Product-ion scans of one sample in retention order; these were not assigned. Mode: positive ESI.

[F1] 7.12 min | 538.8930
497.397=100;
133.092=75;
241.228=68;
479.385=56;
537.367=44;
89.064=44;
177.121=39;
498.398=35;
480.389=22;
166.100=18;
221.149=14;
144.085=14;
536.379=12;
333.205=10

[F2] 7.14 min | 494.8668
479.387=100;
241.229=37;
133.093=34;
89.064=25;
480.390=24;
177.121=21;
493.338=12;
481.395=10;
144.084=9;
461.375=9;
85.106=8;
435.394=8;
433.381=6;
166.099=6

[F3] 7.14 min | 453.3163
453.317=100;
450.308=38;
450.809=22;
241.230=15;
451.314=14;
133.093=10;
89.064=8;
177.122=4;
251.094=4;
371.228=4;
428.293=4;
277.108=3;
85.106=3;
451.813=3

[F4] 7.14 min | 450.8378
241.229=100;
133.093=83;
89.064=68;
449.308=61;
177.120=51;
151.084=47;
144.083=37;
277.111=29;
371.233=27;
251.094=23;
333.205=20;
85.104=20;
437.259=20;
242.233=19

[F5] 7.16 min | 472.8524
133.093=100;
89.064=64;
177.122=42;
85.105=19;
221.149=16;
144.084=16;
375.217=14;
333.203=14;
71.089=12;
102.073=12;
419.244=11;
166.101=11;
371.229=11;
251.092=11

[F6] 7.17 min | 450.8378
89.063=100;
133.093=88;
151.083=69;
241.228=59;
177.122=54;
449.310=53;
251.092=35;
85.105=30;
277.110=27;
428.295=26;
233.082=20;
144.085=20;
207.067=20;
371.228=19

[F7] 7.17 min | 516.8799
133.093=100;
89.064=65;
177.122=58;
144.084=24;
333.205=17;
85.106=16;
166.099=16;
221.149=15;
289.178=13;
375.216=12;
514.341=9;
87.048=9;
188.115=8;
102.074=8

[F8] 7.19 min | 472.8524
133.093=100;
89.064=64;
177.122=55;
85.105=20;
144.085=19;
333.204=17;
289.178=16;
71.089=15;
471.314=15;
221.150=14;
251.092=13;
277.111=12;
166.098=12;
87.049=11

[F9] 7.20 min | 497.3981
497.399=100;
494.337=11;
479.386=10;
494.839=9;
133.093=5;
89.064=4;
480.388=4;
495.341=4;
177.121=4;
144.085=3;
241.228=2;
289.176=2;
333.205=2;
375.218=2

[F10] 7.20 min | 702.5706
133.093=100;
177.122=57;
702.571=50;
89.064=40;
685.544=29;
221.150=14;
686.548=13;
503.331=10;
85.106=10;
315.307=10;
134.096=8;
127.154=7;
271.277=7;
117.097=6

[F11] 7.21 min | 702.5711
133.093=100;
177.121=52;
89.064=49;
702.571=45;
685.543=28;
221.150=13;
686.548=12;
85.106=11;
503.332=9;
117.096=8;
315.306=8;
127.155=8;
134.096=8;
113.138=8

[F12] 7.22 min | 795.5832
795.584=100;
133.093=1;
793.569=1;
792.635=1;
89.064=1;
177.122=1

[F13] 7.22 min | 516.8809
133.092=100;
177.122=67;
89.064=64;
144.084=24;
289.178=22;
166.099=22;
333.207=19;
221.148=17;
377.235=14;
85.105=13;
419.245=13;
375.218=12;
514.341=12;
124.088=12

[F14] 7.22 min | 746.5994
133.093=100;
177.122=62;
746.600=61;
89.064=44;
729.572=27;
221.150=15;
730.575=13;
315.307=9;
85.106=9;
113.138=9;
117.097=8;
127.155=8;
134.096=8;
271.277=7

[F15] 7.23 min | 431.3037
429.341=100;
428.294=61;
428.796=55;
431.302=40;
271.220=28;
429.300=19;
251.094=10;
253.208=9;
277.109=8;
161.141=7;
207.064=7;
272.223=6;
133.093=6;
233.083=5

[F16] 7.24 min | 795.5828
795.583=100;
133.093=1;
792.632=1;
89.064=1;
177.121=1;
793.566=1

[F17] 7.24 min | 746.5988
133.093=100;
746.600=56;
177.121=51;
89.064=42;
729.572=26;
221.150=15;
730.575=13;
315.305=10;
85.105=10;
271.278=9;
117.097=8;
113.138=8;
265.179=7;
127.155=7

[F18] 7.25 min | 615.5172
133.093=100;
177.121=52;
89.064=47;
597.487=28;
415.275=16;
85.105=14;
221.150=14;
598.490=10;
615.518=7;
315.306=7;
134.096=7;
127.155=6;
113.138=6;
117.097=6

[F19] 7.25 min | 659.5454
133.093=100;
177.122=55;
89.064=46;
641.515=33;
659.545=14;
459.303=14;
221.150=13;
642.518=11;
85.106=10;
315.306=8;
113.138=7;
265.178=7;
127.154=7;
117.096=7

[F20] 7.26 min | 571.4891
133.093=100;
89.064=50;
177.122=48;
553.458=28;
371.247=22;
85.105=13;
221.150=11;
554.462=9;
113.138=7;
315.308=7;
327.218=6;
134.096=6;
71.089=6;
127.154=6

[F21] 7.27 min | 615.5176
133.093=100;
177.121=51;
89.064=47;
597.487=29;
415.275=16;
221.150=13;
85.105=13;
598.490=10;
127.155=7;
315.306=7;
134.096=7;
113.138=7;
615.516=7;
271.278=6

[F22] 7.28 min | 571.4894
133.093=100;
89.064=53;
177.121=50;
553.459=30;
371.246=23;
85.105=14;
221.150=11;
554.462=10;
315.305=7;
134.096=7;
127.155=7;
327.219=6;
113.138=6;
99.122=6

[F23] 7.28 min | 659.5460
133.093=100;
177.121=55;
89.064=47;
641.515=30;
221.150=14;
459.303=12;
659.546=12;
85.106=11;
642.517=10;
315.306=9;
127.154=8;
271.277=8;
113.138=7;
117.097=7

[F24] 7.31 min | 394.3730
133.092=100;
89.064=84;
195.133=79;
392.301=47;
85.105=38;
151.105=35;
377.343=31;
373.245=23;
137.066=18;
71.089=18;
355.241=17;
374.285=16;
177.122=14;
378.349=11

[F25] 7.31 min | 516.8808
133.093=100;
89.064=57;
177.122=44;
144.084=32;
166.099=21;
333.205=21;
221.150=16;
289.179=15;
85.106=11;
124.088=10;
377.233=10;
188.112=8;
362.250=8;
375.218=7

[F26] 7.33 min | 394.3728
195.133=100;
133.094=100;
89.064=91;
85.106=48;
355.235=46;
151.104=38;
373.245=30;
377.343=30;
392.301=26;
177.122=23;
71.090=21;
374.289=14;
107.076=11;
378.350=11

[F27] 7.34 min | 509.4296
133.093=100;
89.064=94;
177.122=37;
85.105=22;
507.356=16;
362.253=14;
296.209=11;
327.219=10;
483.815=9;
340.236=9;
495.416=9;
71.090=8;
333.203=8;
221.152=8

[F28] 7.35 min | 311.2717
311.273=100;
149.069=22;
95.090=9;
105.040=7;
301.219=5;
83.091=4;
233.087=4;
135.124=4;
147.129=4;
81.076=4;
271.142=4;
133.106=3;
145.109=3;
245.085=3

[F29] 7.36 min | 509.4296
133.093=100;
89.064=92;
177.121=39;
85.105=18;
362.251=18;
327.219=12;
507.353=11;
274.194=10;
296.207=9;
71.090=8;
495.417=8;
355.232=7;
134.098=7;
362.751=7

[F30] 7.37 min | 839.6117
839.612=100;
133.092=1;
836.661=1;
89.064=1;
177.122=1;
835.658=1

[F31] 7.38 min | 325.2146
325.215=100;
269.149=10;
98.981=2;
121.107=2;
149.068=2;
159.124=2;
251.092=1;
95.091=1;
109.108=1;
135.126=1;
207.065=1;
275.137=1

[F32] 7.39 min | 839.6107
839.611=100;
133.093=1;
836.663=1;
89.063=1;
177.123=1

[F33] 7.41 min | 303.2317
89.028=100;
71.017=32;
145.092=21;
99.013=8

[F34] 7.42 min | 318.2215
318.223=100;
251.092=37;
207.065=34;
277.111=28;
233.081=23;
161.074=20;
89.027=18;
163.035=18;
183.090=14;
296.208=11;
205.100=11;
150.072=11;
181.048=10;
149.069=9

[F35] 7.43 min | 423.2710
180.999=100;
153.002=43;
162.987=34;
199.010=14;
134.991=13;
182.002=5;
237.064=4

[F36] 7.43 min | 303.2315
89.027=100;
71.016=28;
145.094=21;
99.012=5;
149.056=4

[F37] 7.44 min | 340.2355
340.235=100;
298.290=39;
251.093=29;
207.064=22;
277.110=19;
280.278=19;
233.081=15;
181.047=11;
318.220=11;
105.038=11;
163.036=11;
163.084=10;
161.073=9;
183.088=8

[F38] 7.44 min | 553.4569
133.093=100;
340.236=76;
89.064=67;
177.122=39;
340.736=37;
85.105=23;
318.223=21;
296.207=13;
551.367=12;
183.220=10;
371.247=9;
341.239=8;
550.397=8;
318.725=8

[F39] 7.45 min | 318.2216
318.222=100;
251.092=41;
207.064=36;
277.110=31;
89.028=28;
233.082=22;
296.207=18;
163.036=18;
161.073=18;
183.087=13;
181.047=12;
205.102=12;
227.115=12;
189.051=11

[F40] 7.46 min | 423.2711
180.999=100;
153.002=50;
162.987=38;
199.010=15;
134.991=12;
182.002=5

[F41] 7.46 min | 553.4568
133.093=100;
89.064=66;
340.236=49;
177.122=29;
85.105=18;
340.739=17;
318.220=14;
551.375=12;
296.207=12;
183.219=8;
71.089=8;
371.243=7;
134.096=7;
252.179=6

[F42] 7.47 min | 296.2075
296.207=100;
251.094=64;
207.064=64;
277.111=46;
233.080=39;
183.088=37;
205.102=29;
163.036=29;
161.073=28;
181.047=24;
189.053=19;
145.024=14;
139.059=12;
225.076=12

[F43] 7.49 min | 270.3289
228.990=100;
210.977=65;
192.967=61;
270.330=50;
207.064=22;
174.957=21;
267.046=21;
136.939=19;
226.973=18;
154.950=18;
257.058=17;
208.964=15;
163.037=15;
251.093=15

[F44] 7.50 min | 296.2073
296.208=100;
207.065=73;
251.092=73;
277.111=56;
233.081=44;
163.036=38;
161.072=35;
183.086=28;
181.048=23;
205.101=21;
189.053=20;
119.007=17;
274.194=17;
225.074=12

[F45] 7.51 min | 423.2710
180.999=100;
153.002=54;
162.987=37;
199.010=15;
134.991=14;
89.064=8;
133.093=6

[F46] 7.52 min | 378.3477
89.064=100;
133.092=70;
85.105=42;
195.132=31;
71.089=22;
159.122=22;
145.106=14;
230.164=14;
151.105=12;
177.121=11;
105.076=10;
95.090=10;
148.066=10;
337.223=9

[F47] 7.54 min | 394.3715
89.064=100;
133.092=97;
195.133=84;
151.104=35;
85.106=26;
177.121=24;
71.088=19;
159.124=11;
134.096=11;
377.342=11;
107.076=10;
230.165=9;
145.110=8;
183.218=7

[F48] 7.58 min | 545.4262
545.426=100;
543.410=2;
503.349=1;
487.384=1

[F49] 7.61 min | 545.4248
545.425=100;
543.409=3;
503.345=1;
487.383=1

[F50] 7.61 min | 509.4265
133.092=100;
89.064=93;
177.121=32;
507.387=27;
507.349=23;
369.369=22;
85.105=19;
274.193=19;
296.207=16;
142.032=14;
147.123=12;
327.215=11;
161.141=9;
183.219=9

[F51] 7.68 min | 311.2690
311.270=100;
149.066=20;
303.196=12;
285.188=6;
105.037=6;
149.141=4;
309.180=4;
107.089=4;
81.075=3;
93.074=3;
121.105=2;
135.122=2;
307.189=2

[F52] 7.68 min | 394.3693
89.063=100;
133.092=77;
195.131=75;
151.103=29;
303.197=22;
177.120=17;
85.104=15;
377.342=9;
285.189=8;
107.075=8;
196.133=8;
71.089=8;
134.094=5;
127.152=5

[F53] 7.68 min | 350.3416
151.103=100;
89.062=86;
133.091=30;
85.104=30;
303.197=25;
71.087=14;
348.293=11;
285.188=8;
90.066=7;
304.201=7;
330.252=7;
145.023=6;
321.211=6;
152.111=5

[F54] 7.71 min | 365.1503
365.150=100;
243.109=8;
303.195=6;
363.265=5;
151.100=4;
335.208=4;
95.089=4;
285.183=4;
363.312=4;
317.193=4;
362.286=4;
89.062=3;
107.088=3;
263.092=3

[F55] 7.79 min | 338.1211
98.979=100;
177.014=92;
159.002=91;
116.990=64;
338.119=57;
159.124=54;
135.002=29;
145.106=28;
147.121=22;
123.122=22;
107.090=18;
95.090=17;
161.139=17;
173.139=17

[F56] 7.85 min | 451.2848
451.285=100;
449.340=15;
395.220=7;
133.091=7;
205.167=7;
89.063=7;
448.331=5;
239.158=5;
229.169=5;
233.162=5;
435.340=4;
449.299=4;
215.153=3;
323.267=2

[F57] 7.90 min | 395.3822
145.106=100;
159.123=84;
395.382=71;
147.123=55;
133.105=48;
131.091=32;
105.074=25;
173.140=24;
95.089=22;
157.107=22;
161.138=21;
81.073=19;
213.173=19;
199.155=19

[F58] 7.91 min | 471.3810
471.382=100;
469.395=11;
307.122=5;
363.185=5;
251.057=4;
453.346=2;
189.119=1;
125.098=1;
425.359=1;
468.314=1;
383.349=1;
454.352=1;
468.363=1;
419.252=1

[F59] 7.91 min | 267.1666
267.167=100;
249.155=40;
265.151=12;
250.159=7;
131.087=5

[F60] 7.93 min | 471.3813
471.382=100;
469.395=15;
251.057=5;
363.183=4;
307.121=4;
469.306=2;
437.357=2;
331.225=1;
97.069=1;
419.247=1;
189.120=1;
438.355=1;
456.371=1;
468.316=1

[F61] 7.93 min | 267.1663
267.166=100;
249.156=21;
265.153=7

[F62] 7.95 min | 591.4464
589.449=100;
411.377=95;
412.381=31;
591.453=7;
413.384=5;
317.184=4

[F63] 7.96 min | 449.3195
449.318=100;
447.321=12;
321.251=2;
89.062=2;
133.091=2;
446.316=1;
322.257=1;
446.455=1;
95.089=1;
147.123=1;
159.126=1;
239.156=1;
109.105=1;
173.134=1

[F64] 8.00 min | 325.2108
325.211=100;
98.979=11;
121.104=10;
323.195=10;
183.087=8;
251.086=7;
177.017=6;
116.990=6;
93.074=6;
260.180=6;
303.203=5;
147.122=5

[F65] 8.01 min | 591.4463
589.450=100;
411.377=80;
412.380=29;
591.453=7;
317.184=4

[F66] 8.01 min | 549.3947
549.396=100;
546.426=24;
547.381=12;
547.425=7;
545.424=1

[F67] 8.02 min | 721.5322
721.533=100;
719.464=6;
718.500=2;
365.149=1;
337.118=1;
133.089=1;
419.252=1;
411.375=1

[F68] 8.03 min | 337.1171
337.118=100;
335.193=14;
335.350=6;
98.980=6;
318.256=5;
175.122=4;
224.135=3

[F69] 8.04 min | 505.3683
505.368=100;
502.397=20;
503.397=6;
503.355=5;
337.174=1;
156.082=1;
377.206=1

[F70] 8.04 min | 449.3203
449.319=100;
447.322=15;
321.253=4;
362.272=4;
446.338=1;
322.255=1;
432.325=1;
133.105=1;
446.312=1;
239.157=1;
363.273=1;
135.120=1;
145.106=1;
447.223=1

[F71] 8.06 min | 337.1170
337.116=100;
335.196=12;
318.256=6;
107.091=4;
295.194=4;
133.106=4

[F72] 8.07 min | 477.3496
477.352=100;
307.121=17;
251.056=14;
363.186=13;
475.352=11;
364.189=3;
308.126=3;
474.350=3;
252.055=1;
95.089=1;
419.246=1;
107.090=1;
133.088=1;
337.222=1

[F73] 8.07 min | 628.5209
133.091=100;
625.440=62;
177.119=46;
89.062=44;
333.179=38;
626.451=32;
325.211=25;
319.237=19;
626.390=19;
317.184=17;
611.493=17;
285.290=15;
335.230=13;
85.106=13

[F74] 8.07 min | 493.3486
493.349=100;
491.351=72;
449.319=50;
450.323=26;
441.226=12;
133.090=11;
89.062=11;
439.210=8;
467.330=8;
363.186=8;
491.287=7;
365.206=6;
385.158=6;
307.118=5

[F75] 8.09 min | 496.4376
493.351=100;
441.227=81;
494.351=62;
385.163=42;
133.091=41;
89.063=25;
442.227=18;
365.203=18;
177.121=12;
494.286=11;
165.100=10;
191.114=8;
479.411=8;
71.086=7

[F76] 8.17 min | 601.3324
601.332=100;
315.108=39;
545.266=16;
527.256=15;
259.044=13;
179.073=11;
471.192=11;
499.259=10;
599.433=9;
316.110=5;
528.261=5;
501.276=5;
546.272=4;
443.196=4

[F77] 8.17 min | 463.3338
461.340=100;
463.334=90

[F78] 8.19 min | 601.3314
601.331=100;
315.108=41;
259.043=18;
527.256=17;
545.266=17;
179.074=16;
499.260=12;
471.191=11;
316.111=5;
501.275=5;
528.259=5;
443.195=5;
546.271=5;
177.035=4

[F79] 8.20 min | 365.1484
365.150=100;
363.385=9;
243.111=4;
325.213=4;
105.035=3

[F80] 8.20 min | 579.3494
263.004=100;
180.996=46;
235.009=33;
244.993=18;
577.423=15;
319.069=15;
199.008=10;
216.998=10;
264.008=9;
449.210=8;
237.060=8;
153.000=7;
162.984=7;
219.013=7

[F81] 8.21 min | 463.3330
463.335=100;
461.339=43;
165.096=4;
460.322=3;
149.138=2;
205.128=2;
460.364=2

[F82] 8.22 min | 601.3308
601.331=100;
315.108=40;
259.043=17;
545.267=17;
527.256=16;
179.074=15;
499.260=12;
471.191=10;
316.111=6;
501.274=5;
546.270=5;
528.259=4;
443.195=4;
500.263=3

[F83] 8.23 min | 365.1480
365.148=100;
363.389=7;
243.104=6;
337.216=3;
105.035=3;
163.081=3

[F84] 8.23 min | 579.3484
263.004=100;
180.996=50;
235.008=40;
244.993=23;
319.067=14;
264.007=10;
577.422=10;
162.985=9;
199.006=9;
216.997=9;
237.061=9;
219.013=8;
153.000=8;
449.208=7

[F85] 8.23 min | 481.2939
481.293=100;
479.278=26;
479.352=15;
425.227=11;
423.216=7;
478.346=4;
466.386=3;
443.364=3;
424.217=3;
463.344=3;
367.152=2;
107.091=2;
135.120=2;
207.107=2

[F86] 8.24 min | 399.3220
399.322=100;
397.305=44;
163.082=3;
123.123=2

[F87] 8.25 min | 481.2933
481.292=100;
479.276=46;
479.347=21;
423.212=14;
425.229=7;
367.148=6;
424.214=4;
466.387=4;
478.372=4;
443.329=3;
463.333=3;
426.228=2;
135.125=2;
95.089=2

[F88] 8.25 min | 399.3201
399.322=100;
397.306=34;
397.384=3

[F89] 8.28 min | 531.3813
531.380=100;
529.383=70;
321.253=48;
233.122=27;
331.200=11;
528.417=10;
235.140=9;
528.389=7;
234.127=6;
322.255=6;
363.182=5;
307.123=5;
231.110=4;
323.266=3

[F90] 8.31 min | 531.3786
531.381=100;
529.379=68;
233.122=49;
321.250=44;
231.107=8;
528.407=7;
322.255=7;
235.139=7;
331.201=6;
363.186=6;
528.351=6;
234.128=6;
419.253=4;
489.311=3

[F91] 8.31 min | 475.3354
473.339=100;
363.185=68;
472.367=65;
307.116=63;
251.055=51;
347.263=33;
364.189=21;
121.105=15;
308.124=14;
181.127=13;
473.261=12;
147.121=11;
293.148=11;
215.187=11

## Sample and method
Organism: Homo sapiens
Acquired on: impact
Study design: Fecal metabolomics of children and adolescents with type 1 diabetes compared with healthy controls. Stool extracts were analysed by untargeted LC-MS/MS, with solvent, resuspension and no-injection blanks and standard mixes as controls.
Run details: method: C18 reverse phase, positive ESI, Bruker Maxis Impact; clinical group: type 1 diabetes; extract: methanol-water (1:1); material: feces
Project: SEED Grants - - Fecal
